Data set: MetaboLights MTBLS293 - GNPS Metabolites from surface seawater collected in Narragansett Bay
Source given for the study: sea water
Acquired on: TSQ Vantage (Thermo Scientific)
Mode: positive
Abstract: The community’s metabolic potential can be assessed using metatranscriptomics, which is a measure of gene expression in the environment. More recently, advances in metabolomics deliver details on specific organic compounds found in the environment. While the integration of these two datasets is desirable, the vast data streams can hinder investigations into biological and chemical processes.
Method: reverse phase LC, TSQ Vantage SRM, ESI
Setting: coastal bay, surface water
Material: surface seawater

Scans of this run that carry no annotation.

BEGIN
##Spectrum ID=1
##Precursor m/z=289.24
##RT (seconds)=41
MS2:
- 248.0379 | 100
- 271.1068 | 69
- 242.7667 | 60
- 229.1198 | 21
- 187.1392 | 12
- 265.7691 | 11
- 161.0877 | 9
- 246.9683 | 8
- 144.9027 | 8
- 233.1695 | 8
- 159.0845 | 7
- 171.1158 | 7
- 149.1547 | 6
- 167.8777 | 4
- 188.9458 | 3
- 217.1209 | 2
END

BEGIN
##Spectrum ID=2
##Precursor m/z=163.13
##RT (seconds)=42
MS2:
- 120.9205 | 100
- 121.8881 | 65
- 106.9202 | 59
- 90.9348 | 32
- 88.9614 | 29
- 145.1103 | 25
- 136.0546 | 15
- 73.0303 | 14
- 139.9046 | 13
- 135.0342 | 8
- 146.0348 | 8
- 116.9766 | 8
- 105.0292 | 6
- 119.9192 | 5
- 118.9879 | 5
- 125.0334 | 4
- 139.0637 | 4
- 94.9565 | 4
- 101.0786 | 2
- 126.9011 | 2
- 58.9467 | 2
END

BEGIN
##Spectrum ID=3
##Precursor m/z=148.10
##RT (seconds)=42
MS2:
- 105.1046 | 100
- 102.0525 | 85
- 127.9703 | 74
- 126.9716 | 72
- 103.0737 | 60
- 106.9470 | 31
- 131.1281 | 15
- 73.9167 | 8
- 84.0833 | 6
END

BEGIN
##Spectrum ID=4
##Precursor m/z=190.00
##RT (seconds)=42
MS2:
- 148.9245 | 100
- 172.9996 | 26
- 172.0651 | 15
- 144.9938 | 13
- 143.8661 | 10
- 168.9526 | 8
- 166.9776 | 8
- 145.9499 | 8
- 132.0772 | 5
- 131.0050 | 5
- 148.0067 | 4
- 136.9098 | 4
- 158.1140 | 3
- 120.0505 | 3
- 181.9500 | 3
END

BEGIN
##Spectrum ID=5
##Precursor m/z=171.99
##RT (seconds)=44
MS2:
- 88.9094 | 100
- 125.8791 | 56
- 154.9743 | 14
- 89.9484 | 12
- 154.1006 | 10
- 130.0054 | 6
- 116.0191 | 5
- 144.0182 | 4
END

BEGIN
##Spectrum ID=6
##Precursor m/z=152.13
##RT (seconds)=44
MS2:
- 134.9691 | 100
- 107.9764 | 82
- 134.0623 | 59
- 110.9230 | 32
- 125.1483 | 26
- 96.0847 | 20
- 130.9628 | 17
- 124.0231 | 16
- 111.9358 | 15
- 108.9661 | 15
- 96.9705 | 6
- 109.9358 | 5
- 137.0874 | 3
- 82.0342 | 2
END

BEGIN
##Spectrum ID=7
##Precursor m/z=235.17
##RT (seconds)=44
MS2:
- 179.0445 | 100
- 193.8969 | 51
- 192.9659 | 15
- 217.0590 | 10
- 206.8580 | 4
- 123.0331 | 3
- 189.0173 | 3
- 162.9217 | 3
- 211.8824 | 3
- 153.0611 | 2
END

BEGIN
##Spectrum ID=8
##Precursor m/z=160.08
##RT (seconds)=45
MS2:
- 142.0436 | 100
- 118.9275 | 30
- 98.0358 | 28
- 132.0784 | 21
- 115.9217 | 21
- 142.8160 | 20
- 148.0077 | 20
- 145.0685 | 17
- 99.9739 | 15
- 114.0926 | 14
- 139.1559 | 14
- 104.0817 | 9
- 88.0434 | 7
- 114.9172 | 6
- 71.8849 | 4
END

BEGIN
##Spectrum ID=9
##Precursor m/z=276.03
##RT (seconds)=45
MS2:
- 234.8870 | 100
- 257.9681 | 15
- 241.2009 | 12
- 233.7683 | 11
- 197.0579 | 9
- 196.2414 | 8
- 249.0849 | 6
- 232.0431 | 6
- 230.1734 | 6
- 123.1586 | 5
- 247.9486 | 5
- 171.0659 | 5
- 187.9989 | 3
- 144.0283 | 3
- 152.1131 | 3
END

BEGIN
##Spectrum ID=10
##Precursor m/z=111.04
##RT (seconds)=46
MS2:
- 89.8995 | 100
- 83.9496 | 4
- 82.9697 | 3
- 68.9862 | 3
END

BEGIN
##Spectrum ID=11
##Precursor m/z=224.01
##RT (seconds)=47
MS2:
- 182.9109 | 100
- 176.9406 | 64
- 178.0492 | 45
- 164.8761 | 40
- 207.0806 | 18
- 208.1069 | 14
- 120.9997 | 7
- 205.7779 | 5
- 195.2112 | 5
- 200.9245 | 5
- 180.9121 | 4
- 179.1733 | 4
- 173.0583 | 4
- 205.1688 | 3
- 214.0123 | 2
- 196.0529 | 2
END

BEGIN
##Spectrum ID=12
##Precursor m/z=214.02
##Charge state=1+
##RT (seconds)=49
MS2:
- 157.9290 | 100
- 172.9970 | 52
- 195.1211 | 19
- 195.9796 | 19
- 197.1154 | 9
- 87.9614 | 8
- 140.8510 | 6
- 166.9025 | 6
- 168.0080 | 6
- 139.1768 | 4
- 121.0785 | 4
- 154.1041 | 4
- 170.9546 | 3
- 132.1208 | 2
- 88.9583 | 2
- 169.8218 | 2
END

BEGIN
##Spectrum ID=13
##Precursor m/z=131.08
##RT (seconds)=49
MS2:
- 113.9156 | 100
- 113.0843 | 68
- 89.9699 | 67
- 110.0353 | 18
- 87.0092 | 16
- 85.9660 | 11
- 100.9152 | 10
- 103.0307 | 6
- 88.0010 | 6
- 104.1041 | 3
- 73.9934 | 2
END

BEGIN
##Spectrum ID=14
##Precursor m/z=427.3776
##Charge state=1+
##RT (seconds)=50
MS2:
- 270.0733 | 100
- 268.9793 | 37
- 293.2264 | 17
- 356.8403 | 16
- 288.3370 | 15
- 128.8912 | 14
- 346.8286 | 14
- 338.0041 | 13
- 341.0011 | 13
- 280.0615 | 11
- 387.0574 | 10
- 365.2399 | 6
- 149.1099 | 5
- 316.1550 | 5
- 252.1242 | 4
- 322.2974 | 3
- 337.2142 | 3
- 304.7802 | 3
END

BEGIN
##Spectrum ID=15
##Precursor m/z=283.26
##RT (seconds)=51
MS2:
- 265.2087 | 100
- 247.2049 | 36
- 241.8531 | 32
- 135.1582 | 23
- 274.7261 | 18
- 188.9921 | 17
- 224.8673 | 11
- 222.9409 | 10
- 163.0778 | 9
- 205.9299 | 9
- 153.1404 | 9
- 80.9194 | 9
- 209.2352 | 7
- 134.0274 | 7
- 108.8803 | 5
- 197.0709 | 5
- 132.9745 | 5
- 195.1543 | 4
- 213.0323 | 4
- 94.9995 | 4
- 149.1846 | 3
- 155.1245 | 3
- 241.1142 | 3
- 99.0453 | 3
- 122.9426 | 3
- 129.0768 | 3
- 124.8317 | 3
- 243.1111 | 2
END

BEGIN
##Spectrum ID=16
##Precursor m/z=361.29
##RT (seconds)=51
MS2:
- 320.8494 | 100
- 343.0906 | 73
- 301.1370 | 55
- 314.7139 | 46
- 319.9842 | 27
- 106.9103 | 24
- 316.1339 | 22
- 156.9758 | 22
- 259.0016 | 16
- 249.1666 | 14
- 175.0298 | 12
- 306.7900 | 12
- 226.9726 | 9
- 315.3001 | 8
- 323.1181 | 7
- 160.0338 | 6
- 303.1243 | 5
END

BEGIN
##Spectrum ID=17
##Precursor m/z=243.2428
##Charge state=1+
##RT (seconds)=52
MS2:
- 199.1729 | 100
- 226.0059 | 39
- 202.9931 | 28
- 227.0338 | 20
- 198.1926 | 15
- 168.0881 | 9
- 155.1124 | 7
- 202.0614 | 6
- 217.0867 | 6
- 186.8786 | 4
- 136.9627 | 3
- 216.1915 | 3
END

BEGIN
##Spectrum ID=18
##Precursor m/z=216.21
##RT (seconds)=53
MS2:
- 174.9778 | 100
- 169.9587 | 70
- 198.0718 | 69
- 199.1130 | 48
- 171.1741 | 27
- 188.0146 | 18
- 129.1673 | 15
- 72.9091 | 11
- 174.1626 | 8
- 156.9954 | 6
- 112.0428 | 4
- 172.2141 | 4
- 110.0280 | 4
- 127.1106 | 3
- 189.1079 | 3
- 74.9409 | 3
- 123.0379 | 2
- 186.2136 | 2
END

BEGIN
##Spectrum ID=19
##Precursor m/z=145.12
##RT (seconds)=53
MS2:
- 126.8789 | 100
- 103.8495 | 47
- 72.9434 | 40
- 99.0422 | 16
- 102.9740 | 14
- 101.0375 | 9
- 128.0212 | 8
- 74.0368 | 6
- 84.9857 | 6
- 117.0292 | 5
- 101.9161 | 5
- 87.9943 | 4
- 71.9053 | 4
- 113.9847 | 4
- 80.8822 | 3
- 108.9666 | 3
- 99.9735 | 2
END

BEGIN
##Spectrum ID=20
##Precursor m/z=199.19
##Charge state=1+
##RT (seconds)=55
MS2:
- 157.9168 | 100
- 181.1460 | 34
- 111.0846 | 13
- 97.9812 | 13
- 96.9232 | 11
- 157.1022 | 7
- 122.1150 | 7
- 82.9185 | 7
- 163.1752 | 6
- 84.0740 | 6
- 69.9861 | 6
- 153.0086 | 6
- 108.1073 | 5
- 81.9700 | 5
- 129.0330 | 4
- 80.0285 | 4
- 100.0306 | 4
- 113.9431 | 4
- 96.0301 | 3
- 106.9542 | 3
- 182.0891 | 3
- 125.1103 | 3
- 112.0061 | 3
- 95.0860 | 3
- 138.9965 | 3
- 69.0024 | 3
- 92.9884 | 3
- 67.0047 | 3
- 85.9253 | 3
- 121.0590 | 2
- 72.0519 | 2
- 164.0884 | 2
- 114.9556 | 2
- 94.0154 | 2
- 143.1162 | 2
END

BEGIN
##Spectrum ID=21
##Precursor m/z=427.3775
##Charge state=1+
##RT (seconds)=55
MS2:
- 269.1035 | 100
- 287.0202 | 58
- 128.8898 | 31
- 148.8219 | 5
- 333.0796 | 5
- 251.0923 | 4
- 385.9034 | 3
- 408.7578 | 2
- 381.2298 | 2
- 310.9482 | 2
- 169.0628 | 2
END

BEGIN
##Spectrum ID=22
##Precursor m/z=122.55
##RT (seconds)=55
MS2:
- 104.0460 | 100
- 94.9567 | 45
- 80.8782 | 35
- 95.9893 | 10
- 107.0360 | 8
- 78.9599 | 6
- 105.8914 | 5
- 89.9565 | 3
- 75.0833 | 2
END

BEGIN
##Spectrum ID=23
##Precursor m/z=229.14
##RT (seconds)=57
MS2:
- 210.9999 | 100
- 147.0404 | 30
- 128.9200 | 21
- 187.9936 | 9
- 141.1266 | 8
- 192.9977 | 8
- 211.7572 | 4
- 154.9662 | 3
- 151.0952 | 3
- 82.9544 | 2
- 110.9524 | 2
END

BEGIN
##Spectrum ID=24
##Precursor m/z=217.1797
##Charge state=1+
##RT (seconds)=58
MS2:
- 199.0096 | 100
- 126.9568 | 59
- 175.8679 | 55
- 154.9180 | 42
- 170.8964 | 42
- 172.1257 | 35
- 173.2011 | 20
- 189.1464 | 17
- 73.0627 | 15
- 144.9164 | 14
- 174.9087 | 11
- 157.1503 | 11
- 185.0590 | 9
- 200.0797 | 9
- 173.9537 | 7
- 110.9003 | 7
- 129.1174 | 6
- 116.9457 | 6
- 167.1604 | 5
- 208.1758 | 5
- 202.9845 | 5
- 129.9791 | 4
- 83.0737 | 4
- 181.1301 | 3
- 161.0389 | 3
- 177.1644 | 3
- 146.9838 | 3
END

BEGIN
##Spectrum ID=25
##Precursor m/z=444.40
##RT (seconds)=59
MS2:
- 427.1248 | 100
- 379.9748 | 25
- 425.7632 | 22
- 402.7015 | 22
- 376.8847 | 20
- 398.0744 | 16
- 342.8755 | 13
- 373.3638 | 9
- 200.9736 | 7
- 331.0833 | 4
END

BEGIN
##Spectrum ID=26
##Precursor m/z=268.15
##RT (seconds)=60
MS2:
- 222.9811 | 100
- 226.8870 | 80
- 249.9534 | 19
- 212.1522 | 15
- 245.0488 | 13
- 252.2525 | 12
- 177.8488 | 11
- 251.0635 | 10
- 142.1327 | 8
- 221.8327 | 7
- 127.9157 | 7
- 224.8632 | 6
- 134.0389 | 5
- 83.9598 | 5
- 136.9616 | 5
- 232.0025 | 5
- 169.1957 | 3
- 154.8630 | 3
- 193.8693 | 3
- 139.0482 | 3
END

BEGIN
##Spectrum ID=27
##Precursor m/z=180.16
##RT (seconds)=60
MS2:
- 162.0027 | 100
- 139.0036 | 94
- 163.1092 | 60
- 138.1045 | 54
- 134.9562 | 47
- 151.9959 | 44
- 95.9717 | 30
- 116.1437 | 20
- 136.9177 | 20
- 98.0771 | 20
- 89.9075 | 14
- 110.0293 | 14
- 87.8644 | 9
- 133.9246 | 8
- 164.9489 | 5
- 152.8636 | 5
END

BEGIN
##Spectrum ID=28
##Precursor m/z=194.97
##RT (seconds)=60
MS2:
- 153.8607 | 100
- 177.0048 | 17
- 135.0399 | 11
- 166.0818 | 7
- 137.9776 | 7
- 167.0543 | 6
- 88.8809 | 5
- 151.0768 | 3
- 133.1115 | 3
- 152.9437 | 3
- 162.9022 | 3
- 149.1366 | 2
- 174.1107 | 2
END

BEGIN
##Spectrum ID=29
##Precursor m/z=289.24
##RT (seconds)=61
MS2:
- 247.7547 | 100
- 271.0827 | 90
- 242.8244 | 42
- 229.1477 | 29
- 220.9644 | 17
- 246.8594 | 14
- 158.9904 | 12
- 217.1341 | 12
- 91.0830 | 12
- 145.1234 | 10
- 195.0088 | 10
- 234.1984 | 7
- 287.1280 | 6
- 204.9221 | 6
- 163.1743 | 6
- 149.0295 | 5
- 174.8704 | 4
- 151.0381 | 3
- 225.0318 | 3
- 244.1216 | 2
- 252.9167 | 2
- 261.0833 | 2
END

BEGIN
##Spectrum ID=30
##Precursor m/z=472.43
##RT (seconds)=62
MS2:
- 427.1507 | 100
- 410.7268 | 21
- 426.2478 | 20
- 454.9738 | 18
- 431.0931 | 17
- 414.1750 | 13
- 436.1967 | 10
- 428.2061 | 10
- 412.6973 | 8
- 368.8728 | 7
- 446.3673 | 6
- 437.0000 | 3
END

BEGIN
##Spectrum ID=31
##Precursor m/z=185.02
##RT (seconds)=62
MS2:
- 143.8834 | 100
- 167.0268 | 64
- 168.0841 | 23
- 140.9389 | 16
- 149.1482 | 6
- 102.0475 | 6
- 143.0813 | 5
- 139.9874 | 5
- 164.1690 | 3
- 139.0634 | 3
- 123.0067 | 3
- 95.9112 | 3
- 120.8530 | 3
- 126.9129 | 2
- 111.1145 | 2
- 157.9983 | 2
END

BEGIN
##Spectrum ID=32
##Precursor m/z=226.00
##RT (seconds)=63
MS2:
- 207.8868 | 100
- 184.9937 | 44
- 144.1502 | 7
- 168.9501 | 7
- 209.1877 | 6
- 149.0266 | 4
- 211.2048 | 4
- 196.0316 | 4
- 100.0569 | 3
- 166.0362 | 3
- 207.0955 | 3
- 200.9986 | 3
- 105.8920 | 2
- 205.0864 | 2
END

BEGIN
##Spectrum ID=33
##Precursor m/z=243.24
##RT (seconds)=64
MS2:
- 198.1272 | 100
- 224.9680 | 43
- 202.0150 | 29
- 202.8822 | 25
- 196.7896 | 9
- 220.8609 | 8
- 221.8065 | 6
- 231.0752 | 6
- 214.8681 | 6
- 199.8551 | 5
- 148.9884 | 4
- 219.9999 | 3
- 198.9989 | 3
- 231.8170 | 3
- 200.9208 | 3
- 222.9891 | 2
END

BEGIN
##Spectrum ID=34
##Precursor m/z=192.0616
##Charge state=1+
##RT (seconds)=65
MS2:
- 150.8951 | 100
- 171.1658 | 54
- 119.0155 | 53
- 149.8735 | 36
- 156.1005 | 35
- 164.0263 | 33
- 145.9193 | 31
- 173.9825 | 17
- 172.0607 | 15
- 164.8659 | 15
- 179.8797 | 10
- 175.1683 | 10
- 178.0141 | 9
- 136.1218 | 6
- 172.8107 | 5
- 189.9438 | 5
- 147.0382 | 4
- 163.1786 | 4
- 144.9255 | 3
- 121.9979 | 3
- 100.0033 | 3
- 135.1107 | 3
- 147.8632 | 2
- 148.9909 | 2
- 181.0351 | 2
END

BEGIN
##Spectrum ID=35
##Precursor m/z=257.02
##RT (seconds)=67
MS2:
- 215.8690 | 100
- 215.0072 | 55
- 233.8847 | 38
- 239.0598 | 16
- 228.9976 | 13
- 242.8976 | 11
- 235.8879 | 9
- 244.7824 | 6
- 213.1580 | 6
- 210.9524 | 5
- 182.9829 | 5
- 232.9639 | 5
- 231.1823 | 3
- 246.1173 | 3
- 130.0802 | 3
- 251.7874 | 2
- 243.8443 | 2
- 225.9876 | 2
END

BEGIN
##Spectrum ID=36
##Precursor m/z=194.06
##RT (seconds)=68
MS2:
- 152.8932 | 100
- 172.9522 | 31
- 175.8564 | 20
- 170.8672 | 10
- 181.8372 | 8
- 166.0309 | 5
- 135.0302 | 4
- 184.8905 | 4
- 176.9900 | 3
- 151.9292 | 2
- 190.8892 | 2
END

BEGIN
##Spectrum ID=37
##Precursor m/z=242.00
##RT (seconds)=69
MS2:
- 223.9173 | 100
- 200.9139 | 37
- 218.8233 | 6
- 230.1234 | 5
- 220.9481 | 3
- 182.9726 | 3
END

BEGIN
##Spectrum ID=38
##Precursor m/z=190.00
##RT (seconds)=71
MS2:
- 148.8871 | 100
- 169.0709 | 56
- 145.9423 | 28
- 158.0529 | 17
- 177.9595 | 16
- 172.1116 | 14
- 161.9726 | 13
- 172.9653 | 12
- 145.0029 | 9
- 143.8512 | 9
- 159.0046 | 5
- 180.9784 | 4
- 143.0453 | 4
- 171.1786 | 3
- 123.0675 | 3
END

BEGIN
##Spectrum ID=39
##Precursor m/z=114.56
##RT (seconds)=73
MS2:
- 86.8741 | 100
- 95.9221 | 40
- 96.9404 | 28
- 68.9924 | 17
- 94.0262 | 14
- 78.9419 | 13
- 71.9879 | 12
- 103.0177 | 8
- 67.9779 | 5
- 83.9658 | 4
- 86.1147 | 2
END

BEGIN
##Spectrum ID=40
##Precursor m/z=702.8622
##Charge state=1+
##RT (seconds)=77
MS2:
- 566.7485 | 100
- 430.7837 | 45
- 634.6320 | 40
- 498.6972 | 14
- 362.8003 | 4
- 566.1768 | 3
END
